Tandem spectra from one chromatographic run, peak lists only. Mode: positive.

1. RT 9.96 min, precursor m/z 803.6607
++++ (> 50 %) | 283.2634
+++ (15–50 %) | 255.2334,284.2669,311.2941
+ (≤ 4 %) | 117.0901,256.2359,264.2683,312.2974

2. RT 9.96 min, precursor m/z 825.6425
++++ (> 50 %) | 825.6426
+ (≤ 4 %) | 283.2632,284.2636,285.2606,309.2759,569.4118,821.6868,822.6760

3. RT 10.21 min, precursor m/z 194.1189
++++ (> 50 %) | 194.1182
+++ (15–50 %) | 135.0462,171.1142
++ (4–15 %) | 107.0483,140.9541,142.9880,149.0747,181.9832

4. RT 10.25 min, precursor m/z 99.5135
++++ (> 50 %) | 97.0106
+++ (15–50 %) | 88.0053,98.0088
++ (4–15 %) | 87.0063,89.0043,96.0112
+ (≤ 4 %) | 78.9998,97.1224

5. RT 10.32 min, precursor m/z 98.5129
++++ (> 50 %) | 87.0058,96.0104
+++ (15–50 %) | 97.0098
++ (4–15 %) | 78.0005,79.0018,84.0041,86.0057,88.0042,95.0105,96.9882
+ (≤ 4 %) | 74.9582,87.0561,94.0478

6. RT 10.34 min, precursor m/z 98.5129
++++ (> 50 %) | 87.0053,97.0103
+++ (15–50 %) | 86.0065,88.0061,95.0110,96.0100
++ (4–15 %) | 90.9524,95.9661

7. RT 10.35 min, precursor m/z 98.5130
++++ (> 50 %) | 87.0052,96.0095
+++ (15–50 %) | 88.0253,97.0090
++ (4–15 %) | 77.9992,86.0063,88.0074,88.9516,90.9351,90.9489

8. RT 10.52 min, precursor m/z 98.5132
++++ (> 50 %) | 96.0110
+++ (15–50 %) | 86.0061,87.0043
++ (4–15 %) | 88.0039,90.9450

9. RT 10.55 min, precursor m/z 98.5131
++++ (> 50 %) | 87.0051,96.0109
+++ (15–50 %) | 90.9485,95.0148
++ (4–15 %) | 96.9431
+ (≤ 4 %) | 89.9523

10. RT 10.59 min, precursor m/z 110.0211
++++ (> 50 %) | 87.0061,96.0109
+++ (15–50 %) | 86.0063
++ (4–15 %) | 79.9423,104.0175,106.0169,107.0233

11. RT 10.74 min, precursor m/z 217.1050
++++ (> 50 %) | 217.1055
+++ (15–50 %) | 174.9524,175.9753,202.9340
++ (4–15 %) | 84.9605,97.9927,111.9700,131.9778,148.9927,154.9909,158.9776,172.0751,183.9610,193.9881

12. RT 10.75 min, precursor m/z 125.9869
++++ (> 50 %) | 84.9604
+++ (15–50 %) | 102.9750
++ (4–15 %) | 100.9473,102.9456

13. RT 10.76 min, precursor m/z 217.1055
++++ (> 50 %) | 217.1039
++ (4–15 %) | 90.9479,113.9663,142.0078,146.9655,147.9638,148.9875,157.9672,161.8903,171.1186,172.9567,192.9666,203.9258,205.9384

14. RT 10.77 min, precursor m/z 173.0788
++++ (> 50 %) | 148.9778,173.0779
+++ (15–50 %) | 107.9520,126.9781,132.0069,143.9686,150.0146
++ (4–15 %) | 89.9387,99.9351,114.9566,130.9712,131.9268,150.9488,169.9481

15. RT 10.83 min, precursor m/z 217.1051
++++ (> 50 %) | 217.1053
+++ (15–50 %) | 99.0479,174.9555,202.1410
++ (4–15 %) | 94.9420,106.0129,115.9798,121.0817,135.1190,145.9688,157.9704,168.9961,176.9706,194.9991

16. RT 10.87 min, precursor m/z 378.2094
++++ (> 50 %) | 355.1901
+++ (15–50 %) | 105.0712,159.9718,160.9902,183.0084,199.0305,217.8159,276.9259,278.0944,284.0949,296.1265,336.9436,337.1862,353.1925

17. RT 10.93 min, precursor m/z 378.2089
++++ (> 50 %) | 335.1688,355.1913
+++ (15–50 %) | 99.9532,131.9777,138.9867,156.9964,186.0197,265.0884,331.2202,335.1045,337.1799,353.1689,353.1958,356.1924

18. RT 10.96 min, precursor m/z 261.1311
++++ (> 50 %) | 261.1282
+++ (15–50 %) | 124.9546,189.9482
++ (4–15 %) | 85.0606,148.9928,159.9717,187.0025,199.8450,240.8882

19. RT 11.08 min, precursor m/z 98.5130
++++ (> 50 %) | 96.0104
+++ (15–50 %) | 86.0080,87.0035,90.9492
++ (4–15 %) | 81.9370,84.9455,88.9483

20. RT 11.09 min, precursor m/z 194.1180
++++ (> 50 %) | 194.1163
+++ (15–50 %) | 135.0457
++ (4–15 %) | 89.0580,90.9473,120.9158,165.0420,170.9104

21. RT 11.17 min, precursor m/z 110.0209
++++ (> 50 %) | 87.0055,96.0096
++ (4–15 %) | 78.0014,90.9469,95.0117,108.0221

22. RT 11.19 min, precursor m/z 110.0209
++++ (> 50 %) | 87.0060,96.0091
+++ (15–50 %) | 86.0082,99.0158
++ (4–15 %) | 90.9065,98.0156,99.9458,105.0176

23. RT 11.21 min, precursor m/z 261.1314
++++ (> 50 %) | 261.1299
++ (4–15 %) | 156.9884,166.9713,172.9542,178.9177,182.1269,213.7497,213.9600,214.9283,215.1214,217.0803,238.9891
+ (≤ 4 %) | 210.0885

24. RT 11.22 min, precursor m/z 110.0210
++++ (> 50 %) | 87.0051,96.0103
+++ (15–50 %) | 86.0074,95.0128,98.0170,105.0131
++ (4–15 %) | 88.9539,90.9488,98.8938,99.0135,99.9519

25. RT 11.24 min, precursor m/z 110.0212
++++ (> 50 %) | 96.0106
+++ (15–50 %) | 87.0046
++ (4–15 %) | 86.0093,90.9033,95.0134,99.0142,104.0172,105.0154,110.0179
+ (≤ 4 %) | 90.9492,93.0055,100.1364,107.9499

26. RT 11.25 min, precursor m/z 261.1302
++++ (> 50 %) | 134.9744,149.9397,161.0313,161.1346,166.9983,214.9291,217.0724,228.9179,230.1438,231.8129,241.0092
+++ (15–50 %) | 213.1668,230.8055

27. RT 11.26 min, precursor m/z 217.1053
++++ (> 50 %) | 217.1064
+++ (15–50 %) | 151.9345
++ (4–15 %) | 90.0730,97.9673,99.0103,131.9495,133.9289,135.9269,163.0409,169.9422,170.0928,193.0150,193.1348,215.0869

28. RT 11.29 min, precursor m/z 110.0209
++++ (> 50 %) | 87.0048,96.0097
++ (4–15 %) | 86.0286,87.0223,87.0765,95.0123,98.0718,99.9473,105.0133

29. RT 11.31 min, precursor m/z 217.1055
++++ (> 50 %) | 217.1019
+++ (15–50 %) | 192.9650
++ (4–15 %) | 105.0763,114.9816,123.0580,133.9273,151.9343,158.1490,176.9317,194.9400
+ (≤ 4 %) | 179.2322,209.1348

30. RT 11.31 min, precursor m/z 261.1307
++++ (> 50 %) | 261.1305
++ (4–15 %) | 155.1003,186.9306,201.1144,206.1637,225.8865,235.0653,236.9100,239.2734,259.1093

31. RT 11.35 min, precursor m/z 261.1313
++++ (> 50 %) | 261.1294
+++ (15–50 %) | 99.0455,200.1003
++ (4–15 %) | 84.0815,116.9756,176.9351,187.1304,202.1089,216.1358,239.1185,259.1127

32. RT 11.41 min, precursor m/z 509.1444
++++ (> 50 %) | 179.0321
+++ (15–50 %) | 102.0940,131.0535,168.9502,197.0434,221.0307,378.9096
++ (4–15 %) | 86.0979,245.1321,327.0300,328.1039,353.1681,363.9542,398.0764

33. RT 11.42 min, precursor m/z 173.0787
++++ (> 50 %) | 131.9309,173.0785
+++ (15–50 %) | 167.9528
++ (4–15 %) | 90.9071,125.9635,126.9706,132.9585,137.0532,137.9637,144.9793,149.9406,154.9644

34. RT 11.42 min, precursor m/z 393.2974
++++ (> 50 %) | 393.2988
+++ (15–50 %) | 224.8969
++ (4–15 %) | 149.0221,170.9221,195.0445,199.1698,246.1407,265.1653,279.1799,281.1837,346.1929,353.8233,354.1797,371.2070

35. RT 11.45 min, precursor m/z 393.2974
++++ (> 50 %) | 393.3018
+++ (15–50 %) | 121.0300,149.0248,165.1305,274.1501,322.1922
++ (4–15 %) | 221.9104,231.1389,340.7594,347.1926,365.2084,368.2471,368.7160,374.3075

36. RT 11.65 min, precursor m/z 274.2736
++++ (> 50 %) | 274.2719
+++ (15–50 %) | 158.1202
++ (4–15 %) | 88.0783,135.1134,179.1057,234.9254,256.2643

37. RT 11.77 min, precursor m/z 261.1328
++++ (> 50 %) | 261.1318
++ (4–15 %) | 102.0793,182.1069,204.1116

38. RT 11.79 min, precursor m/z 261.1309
++++ (> 50 %) | 261.1299
++ (4–15 %) | 137.0556,163.0504,164.0517,173.0799,190.8663,241.2743,244.1693,259.1141
+ (≤ 4 %) | 205.0895

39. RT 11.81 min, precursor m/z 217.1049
++++ (> 50 %) | 217.1063
++ (4–15 %) | 90.0571,116.0707

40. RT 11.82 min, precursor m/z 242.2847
++++ (> 50 %) | 242.2825
++ (4–15 %) | 81.0344,121.0973,196.0871

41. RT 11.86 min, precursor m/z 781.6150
++++ (> 50 %) | 781.6173
+++ (15–50 %) | 184.0745
++ (4–15 %) | 124.9994,264.2689,283.2669,284.2637,779.5253
+ (≤ 4 %) | 115.1117,175.1286,228.1447,265.2774,285.2609,777.6593,779.6457

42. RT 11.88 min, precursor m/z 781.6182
++++ (> 50 %) | 781.6198
+++ (15–50 %) | 184.0744,283.2642
++ (4–15 %) | 264.2664
+ (≤ 4 %) | 117.0908,125.0009,131.0865,176.1398,185.0790,282.2750,284.2615,604.6032,778.6768,779.5010

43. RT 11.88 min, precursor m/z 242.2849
++++ (> 50 %) | 242.2866
++ (4–15 %) | 239.6151

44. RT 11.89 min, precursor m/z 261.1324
++++ (> 50 %) | 97.1019,221.1286,228.8605,255.9124

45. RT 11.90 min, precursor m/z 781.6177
++++ (> 50 %) | 781.6180
+++ (15–50 %) | 184.0719
++ (4–15 %) | 264.2698,284.2674
+ (≤ 4 %) | 117.0921,125.0016,173.1565,175.1340,283.2617,285.2737,604.6044,693.9892,766.6656,778.6813

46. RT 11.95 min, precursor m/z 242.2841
++++ (> 50 %) | 242.2825
+++ (15–50 %) | 109.0757
++ (4–15 %) | 226.0843

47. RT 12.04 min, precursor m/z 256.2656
++++ (> 50 %) | 256.2627
++ (4–15 %) | 89.0592,89.0812,102.0905,121.1010

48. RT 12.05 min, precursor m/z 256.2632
++++ (> 50 %) | 256.2661
++ (4–15 %) | 83.0873,88.0726,89.0520,97.1019,107.0856,125.1310,128.1055,200.1996,212.2352,238.1892
+ (≤ 4 %) | 156.8938,214.8701

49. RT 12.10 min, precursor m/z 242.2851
++++ (> 50 %) | 242.2829
+++ (15–50 %) | 85.1018
++ (4–15 %) | 205.1153

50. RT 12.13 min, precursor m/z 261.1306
++++ (> 50 %) | 261.1316
++ (4–15 %) | 86.0596,194.1930,208.8901,225.0418,226.9052

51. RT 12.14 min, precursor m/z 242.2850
++++ (> 50 %) | 242.2838
++ (4–15 %) | 127.1463

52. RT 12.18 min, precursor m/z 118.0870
++++ (> 50 %) | 118.0890
+++ (15–50 %) | 98.9853

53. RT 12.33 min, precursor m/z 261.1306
++++ (> 50 %) | 261.1296
++ (4–15 %) | 80.9467,118.0870,236.8778,252.1130,259.1156

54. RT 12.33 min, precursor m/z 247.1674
++++ (> 50 %) | 124.0878
++ (4–15 %) | 101.0274,107.9679,125.9745,184.9391,204.8816,224.9164

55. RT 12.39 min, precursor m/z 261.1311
++++ (> 50 %) | 261.1309
++ (4–15 %) | 138.0861,182.9088,200.8809,221.1675,225.1614,232.9455,259.1293

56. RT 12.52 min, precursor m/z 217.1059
++++ (> 50 %) | 217.1069
++ (4–15 %) | 201.9147,203.1332,215.0719

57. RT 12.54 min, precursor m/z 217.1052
++++ (> 50 %) | 217.1041
++ (4–15 %) | 132.0860,145.9570,151.9374,156.8899,173.1141,177.1236,187.0829
+ (≤ 4 %) | 207.0796

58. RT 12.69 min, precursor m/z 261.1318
++++ (> 50 %) | 118.0766,156.0848,179.0511,186.9393,221.1379,226.8954
+++ (15–50 %) | 129.0752,129.1039,155.9739,187.9397,190.9227,193.9114,206.0859

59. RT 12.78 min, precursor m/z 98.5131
++++ (> 50 %) | 96.0113
+++ (15–50 %) | 86.0071,87.0051
++ (4–15 %) | 78.0004,90.9486,97.0107
+ (≤ 4 %) | 88.0046

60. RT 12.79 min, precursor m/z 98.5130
++++ (> 50 %) | 87.0046,96.0105
+++ (15–50 %) | 88.0061,95.0113
++ (4–15 %) | 90.9456,97.0101

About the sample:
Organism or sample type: Homo sapiens
Acquired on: maXis
Study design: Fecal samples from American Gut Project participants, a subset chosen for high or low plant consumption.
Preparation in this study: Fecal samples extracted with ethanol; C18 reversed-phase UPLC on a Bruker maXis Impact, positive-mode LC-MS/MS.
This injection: extract: ethanol; method: C18 RP-UPLC, Bruker maXis Impact, positive mode; material: feces
Project: AGP high/low plant consumption subset
